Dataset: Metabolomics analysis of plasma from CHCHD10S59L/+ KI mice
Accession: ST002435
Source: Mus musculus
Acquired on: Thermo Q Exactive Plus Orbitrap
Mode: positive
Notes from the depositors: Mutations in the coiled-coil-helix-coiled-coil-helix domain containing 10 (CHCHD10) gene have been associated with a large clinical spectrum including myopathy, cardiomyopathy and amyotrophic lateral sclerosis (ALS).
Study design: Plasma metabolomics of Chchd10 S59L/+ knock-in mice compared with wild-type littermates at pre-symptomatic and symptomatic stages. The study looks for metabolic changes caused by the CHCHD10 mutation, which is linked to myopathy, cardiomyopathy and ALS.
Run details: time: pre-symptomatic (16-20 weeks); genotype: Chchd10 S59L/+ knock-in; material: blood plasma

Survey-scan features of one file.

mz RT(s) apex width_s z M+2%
80.050 84 1.0e6 3 - -
696.015 84 1.0e6 3 2 -
212.129 84 9.8e5 6 - -
579.428 84 9.8e5 3 - -
245.191 84 9.6e5 2 - -
711.019 84 9.3e5 2 - -
393.241 84 9.0e5 2 - -
69.071 84 8.7e5 1 - -
102.092 84 7.9e5 6 - -
322.239 84 7.7e5 3 - -
552.406 84 7.4e5 2 - -
337.250 84 7.3e5 3 - -
620.461 84 6.7e5 2 - -
674.001 84 6.5e5 3 - -
596.443 84 5.7e5 3 - -
238.064 84 5.7e5 5 - -
178.123 84 5.3e5 3 - -
140.107 84 5.3e5 8 - -
361.248 84 4.9e5 2 - -
506.396 84 4.7e5 2 - -
225.050 84 4.2e5 2 - -
313.250 84 2.5e6 3 1 -
223.053 84 1.8e6 2 - -
242.076 84 1.4e6 2 - -
248.202 84 9.1e5 3 - -
614.485 84 7.5e5 2 - -
562.086 84 6.6e5 3 3 -
371.255 84 6.5e5 3 - -
819.595 84 6.5e5 3 - -
329.244 84 6.4e5 3 - -
190.133 84 6.3e5 2 - -
403.295 84 6.2e5 2 - -
606.113 84 5.8e5 2 - -
363.205 84 1.8e6 5 1 -
322.250 84 6.8e5 3 - -
375.263 84 5.9e5 2 - -
189.128 84 4.7e5 2 - -
276.197 84 1.9e6 3 - -
322.202 84 1.5e6 6 - -
259.170 84 1.2e6 3 - -
277.181 84 8.3e5 4 - -
334.219 84 6.6e5 5 - -
363.265 84 6.4e5 1 - -
385.271 84 5.5e5 3 - -
121.065 84 5.0e5 3 - -
485.291 85 8.7e5 3 - -
338.343 85 7.4e5 2 - -
207.106 85 4.5e5 29 - -
265.254 85 3.9e5 2 - -
144.102 85 2.3e6 6 - -
397.271 85 1.3e6 3 1 -
227.176 85 1.3e6 3 - -
400.154 85 9.8e5 11 - -
127.076 85 8.3e5 6 - -
402.151 85 5.4e5 2 - -
250.217 85 4.9e5 3 - -
139.076 85 2.3e6 7 - -
299.234 85 1.0e6 4 - -
317.063 85 7.4e5 5 - -
185.118 85 6.6e5 8 - -
349.190 85 6.0e5 3 - -
258.098 85 5.0e5 4 - -
104.046 86 6.1e5 5 - -
193.144 86 5.8e5 5 - -
221.111 86 4.8e5 3 - -
349.211 86 2.5e6 4 - -
361.211 86 2.1e6 5 1 -
151.076 86 8.8e5 9 - -
130.025 86 8.1e5 7 - -
292.192 86 7.8e5 9 - -
233.186 86 1.5e6 5 - -
247.108 86 1.0e6 8 - -
310.202 86 9.0e5 5 - -
468.381 86 6.3e5 2 - -
369.287 86 4.8e5 11 - -
331.130 86 4.3e5 7 - -
201.103 86 4.0e5 7 - -
343.260 87 1.9e6 7 - -
169.086 87 4.1e5 7 - -
69.071 87 3.9e5 3 - -
815.579 87 7.8e5 8 - -
147.052 87 6.9e5 7 - -
283.130 87 6.7e5 6 - -
365.243 87 4.5e5 6 - -
350.214 87 5.3e5 3 - -
128.107 87 1.5e6 8 - -
344.263 87 3.9e5 4 - -
155.082 88 7.7e5 2 - -
231.106 88 6.9e5 10 - -
323.207 88 7.5e5 9 - -
168.102 88 9.0e5 9 - -
131.050 88 7.9e5 6 - -
86.097 88 4.7e5 7 - -
338.245 88 4.3e5 7 - -
136.112 89 8.0e5 12 - -
379.222 89 4.1e5 9 - -
158.154 89 5.9e5 9 - -
138.092 89 5.7e5 9 - -
287.147 89 5.2e5 5 - -
265.165 89 1.6e6 4 - -
315.192 89 6.8e5 9 - -
232.155 89 4.1e5 6 - -
254.059 90 4.6e5 5 - -
297.145 90 6.5e5 5 - -
125.060 90 6.1e5 7 - -
130.066 90 5.3e5 6 - -
816.582 91 4.9e5 8 - -
326.217 91 4.5e5 6 - -
383.303 91 1.3e6 10 1 -
176.071 91 4.0e5 5 - -
186.113 91 1.4e6 9 - -
325.188 91 7.8e5 2 - -
72.045 91 6.6e5 8 - -
158.027 91 4.2e5 2 - -
97.102 92 2.2e6 4 - -
120.081 92 2.2e6 5 1 -
347.125 92 1.4e6 6 1 -
142.087 92 1.1e6 8 - -
205.042 92 7.2e5 3 - -
233.093 92 6.0e5 7 - -
274.189 92 4.3e5 3 - -
208.097 92 1.4e6 6 - -
222.069 92 1.3e6 3 1 38
209.093 92 6.9e5 4 - -
125.016 92 4.4e5 10 - -
196.061 92 1.1e6 4 - -
166.087 92 1.1e6 8 - -
237.087 92 4.9e5 4 - -
162.092 92 4.6e5 5 - -
349.177 92 4.2e5 9 - -
302.217 92 4.0e5 7 - -
356.292 93 2.1e6 13 1 -
127.051 93 8.8e5 7 - -
207.123 93 8.7e5 3 - -
131.071 93 6.3e5 8 - -
256.155 93 4.4e5 9 - -
251.103 93 1.7e6 5 1 -
172.097 93 8.1e5 8 - -
301.213 93 2.0e6 7 - -
100.076 93 1.2e6 7 - -
169.978 93 6.9e5 6 - -
246.134 93 5.9e5 5 - -
151.006 93 4.2e5 5 - -
154.991 93 4.0e5 3 - -
238.108 93 3.8e5 6 - -
200.128 93 5.5e5 13 - -
195.077 93 4.6e5 4 - -
235.108 93 4.2e5 3 - -
113.964 94 5.6e5 5 - -
256.092 94 1.4e6 9 1 -
128.951 94 5.8e5 6 - -
262.128 94 4.8e5 9 - -
301.177 95 1.2e6 7 - -
363.227 95 1.2e6 14 - -
242.100 95 5.6e5 4 - -
289.101 95 4.0e5 9 - -
228.098 95 3.9e5 6 - -
295.109 95 1.9e6 10 - -
202.108 95 2.6e6 5 - -
181.061 95 1.4e6 3 - -
167.071 95 9.7e5 7 - -
260.150 95 8.6e5 5 - -
239.140 96 1.3e6 6 - -
146.118 96 1.7e6 6 1 -
267.135 96 1.1e6 5 1 -
129.091 96 6.2e5 6 - -
207.102 96 4.9e5 5 - -
325.223 96 4.3e5 4 - -
296.112 96 4.1e5 10 - -
384.287 96 6.9e5 7 - -
217.192 96 4.3e5 4 - -
224.129 97 1.1e6 6 - -
255.171 97 6.3e5 9 - -
454.365 97 5.5e5 12 - -
224.084 97 1.5e6 10 - -
372.287 97 9.3e5 6 1 -
83.050 97 8.2e5 4 - -
326.217 97 7.3e5 8 - -
309.192 97 7.3e5 5 - -
207.058 97 5.4e5 10 - -
379.215 97 7.5e5 2 - -
97.040 97 6.2e5 6 - -
86.061 98 1.3e6 14 - -
402.298 98 7.1e5 3 - -
138.128 98 5.8e5 7 - -
225.113 98 5.8e5 5 - -
184.134 98 2.5e6 7 1 -
135.081 98 2.1e6 6 1 -
313.213 98 1.6e6 10 1 -
386.303 98 1.5e6 6 1 -
240.160 98 1.3e6 4 1 -
174.055 98 1.3e6 5 1 -
251.150 98 1.1e6 4 1 -
337.213 98 1.0e6 6 - -
464.350 98 9.2e5 8 1 -
334.119 98 6.0e5 13 - -
226.081 98 4.8e5 11 - -
269.187 98 4.3e5 6 - -
117.055 98 4.2e5 4 - -
271.130 98 4.2e5 3 - -
308.187 98 3.7e5 5 - -
147.056 98 1.2e6 12 - -
219.077 98 7.7e5 3 - -
494.360 98 7.3e5 5 1 -
283.202 98 6.9e5 7 - -
340.213 98 6.9e5 6 - -
185.165 98 5.9e5 9 - -
315.229 98 4.8e5 5 - -
343.224 99 8.4e5 10 1 -
170.082 99 6.5e5 7 - -
227.212 99 5.2e5 9 - -
337.140 99 3.7e5 6 - -
311.104 99 1.4e6 6 1 -
479.369 99 9.9e5 12 - -
321.218 99 9.1e5 10 - -
237.160 99 7.8e5 6 - -
255.044 99 7.1e5 6 - -
156.139 99 6.8e5 7 - -
311.198 99 6.6e5 6 - -
295.203 99 6.5e5 6 - -
136.076 99 6.3e5 8 - -
359.255 99 5.9e5 6 - -
268.082 99 5.4e5 3 - -
239.103 99 5.4e5 4 - -
225.088 99 5.4e5 5 - -
309.182 99 5.2e5 6 - -
182.082 99 3.8e5 8 - -
270.218 99 3.7e5 6 - -
306.207 99 2.3e6 9 1 -
332.135 99 9.8e5 3 - -
305.223 99 8.4e5 9 - -
132.045 99 8.2e5 7 - -
254.103 99 7.7e5 3 - -
333.149 99 6.1e5 4 - -
289.181 99 6.0e5 9 - -
130.066 99 5.8e5 7 - -
142.159 99 4.4e5 7 - -
120.045 99 4.0e5 9 - -
158.060 99 7.7e5 7 - -
240.124 99 5.7e5 10 - -
150.059 99 4.6e5 4 - -
251.078 100 1.2e6 6 - -
225.160 100 1.0e6 10 - -
262.083 100 5.6e5 5 - -
144.066 100 2.6e6 9 1 -
248.112 100 6.9e5 6 - -
245.077 100 1.6e6 4 1 -
192.069 100 1.1e6 4 - -
96.009 100 4.9e5 4 - -
174.059 100 4.0e5 5 - -
157.076 100 3.8e5 7 - -
222.018 100 3.7e5 9 - -
210.113 100 2.0e6 4 1 -
215.176 100 1.2e6 6 - -
151.006 100 1.1e6 5 - -
152.107 100 1.1e6 7 - -
287.161 100 1.1e6 5 - -
252.160 100 9.0e5 5 - -
246.134 100 8.4e5 8 - -
255.098 100 5.5e5 10 - -
193.086 100 4.6e5 4 - -
162.055 100 3.9e5 7 - -
194.118 101 7.2e5 35 - -
175.076 101 5.3e5 4 - -
124.053 101 4.8e5 4 - -
147.077 101 1.0e6 4 - -
104.071 101 4.5e5 7 - -
223.145 101 4.1e5 6 - -
228.124 101 2.5e6 4 1 -
129.066 101 1.9e6 4 - -
436.162 101 1.2e6 7 - -
114.056 101 1.1e6 5 - -
351.192 101 1.1e6 5 - -
132.066 101 6.3e5 5 - -
244.155 101 6.3e5 6 - -
147.081 101 4.9e5 5 - -
211.097 101 4.9e5 4 - -
208.065 101 5.3e5 3 - -
194.049 101 4.9e5 3 - -
298.098 102 1.8e6 5 1 -
136.062 102 1.3e6 7 - -
71.050 102 4.4e5 3 - -
355.224 102 2.1e6 5 1 -
759.516 102 1.7e6 7 - -
218.139 102 1.4e6 6 1 -
204.124 102 1.3e6 5 1 -
279.081 102 7.3e5 6 - -
165.091 102 7.0e5 5 - -
274.148 102 5.2e5 7 - -
130.050 102 5.0e5 5 - -
227.128 103 7.8e5 5 - -
406.209 103 5.8e5 5 - -
297.145 103 5.3e5 6 - -
151.076 104 1.7e6 5 - -
168.102 104 1.8e6 5 1 -
760.519 104 9.2e5 9 - -
102.056 104 5.4e5 6 - -
259.108 104 2.2e6 5 1 -
209.118 104 1.3e6 10 - -
123.081 105 2.0e6 5 1 -
745.500 105 5.7e5 6 - -
447.094 105 4.7e5 8 - -
191.082 105 3.8e5 6 - -
199.181 105 1.3e6 6 1 -
214.083 105 5.7e5 5 - -
138.092 105 4.8e5 6 - -
242.187 105 4.4e5 7 - -
187.145 105 1.4e6 6 1 -
142.087 105 6.5e5 6 - -
263.122 105 5.3e5 4 1 -
226.108 105 5.2e5 5 - -
157.086 106 1.4e6 5 - -
151.097 106 1.2e6 5 1 -
153.041 106 1.1e6 5 - -
111.092 107 3.8e5 8 - -
273.145 107 1.5e6 5 - -
150.128 107 4.9e5 22 - -
273.181 107 3.8e5 5 - -
162.076 108 1.6e6 5 - -
279.135 108 8.5e5 4 1 -
126.055 108 4.7e5 5 - -
140.107 108 3.8e5 11 - -
422.155 108 4.0e5 10 1 -
266.114 108 7.6e5 3 - -
123.100 109 3.9e5 31 - -
72.045 111 4.7e5 5 - -
73.040 111 4.7e5 3 - -
285.048 112 8.9e5 13 - -
713.070 112 2.0e6 12 - -
499.058 112 1.9e6 13 - -
711.073 112 1.7e6 11 - -
497.061 112 1.4e6 13 - -
179.041 112 1.3e6 13 - -
287.045 112 6.5e5 13 - -
389.058 112 4.4e5 12 - -
240.079 112 2.6e6 6 1 32
283.051 112 6.5e5 13 - -
61.028 113 4.5e5 2 - -
177.044 114 1.3e6 13 - -
342.045 114 9.7e5 13 - -
104.108 114 6.8e5 5 - -
181.038 114 4.3e5 13 - -
444.058 114 2.4e6 12 - -
340.048 114 2.3e6 13 - -
336.054 114 1.6e6 13 - -
62.038 114 1.4e6 2 - -
393.052 114 8.5e5 12 - -
61.028 114 5.9e5 1 - -
230.139 114 4.6e5 4 - -
89.060 114 4.0e5 5 - -
715.067 114 1.5e6 12 1 55
501.055 114 1.3e6 12 - -
442.061 114 8.7e5 13 - -
302.124 114 5.7e5 5 - -
709.076 114 7.9e5 11 1 -
503.052 114 7.0e5 8 - -
495.064 114 4.7e5 11 - -
332.332 115 4.1e5 3 1 -
130.062 115 1.0e6 6 - -
62.038 115 1.7e6 2 - -
62.044 115 2.6e6 5 - -
102.067 115 1.9e6 5 1 -
304.301 117 1.2e6 3 1 -
345.200 117 3.8e5 3 - -
448.052 117 1.7e6 13 - -
391.055 117 8.2e5 13 - -
450.049 117 6.7e5 13 - -
395.049 117 4.7e5 13 - -
500.306 117 4.0e5 2 - -
464.284 118 6.9e5 2 1 -
173.067 118 1.5e6 6 - -
85.029 118 4.7e5 2 - -
153.055 118 6.0e5 2 - -
410.268 118 1.7e6 2 1 -
434.268 118 9.7e5 2 1 -
393.241 118 9.6e5 2 1 -
438.298 118 8.2e5 6 - -
179.046 118 6.3e5 2 - -
145.050 118 5.5e5 2 - -
212.113 118 4.0e5 2 - -
258.171 118 3.7e5 3 - -
209.056 119 2.4e6 2 1 -
245.077 119 2.3e6 2 1 -
255.098 119 1.8e6 3 1 -
155.045 119 1.1e6 2 - -
121.029 119 7.8e5 2 - -
343.116 119 6.4e5 2 - -
138.055 119 5.4e5 3 - -
332.099 119 3.9e5 1 - -
263.103 119 1.8e6 2 1 -
431.099 119 1.7e6 3 1 -
121.040 119 1.6e6 3 1 9
253.094 119 1.5e6 3 - -
270.120 119 1.3e6 3 1 -
162.055 119 4.7e5 2 - -
204.124 119 3.8e5 8 - -
153.041 119 1.6e6 4 - -
204.087 119 5.2e5 5 - -
483.294 119 5.2e5 6 - -
402.133 119 5.0e5 3 - -
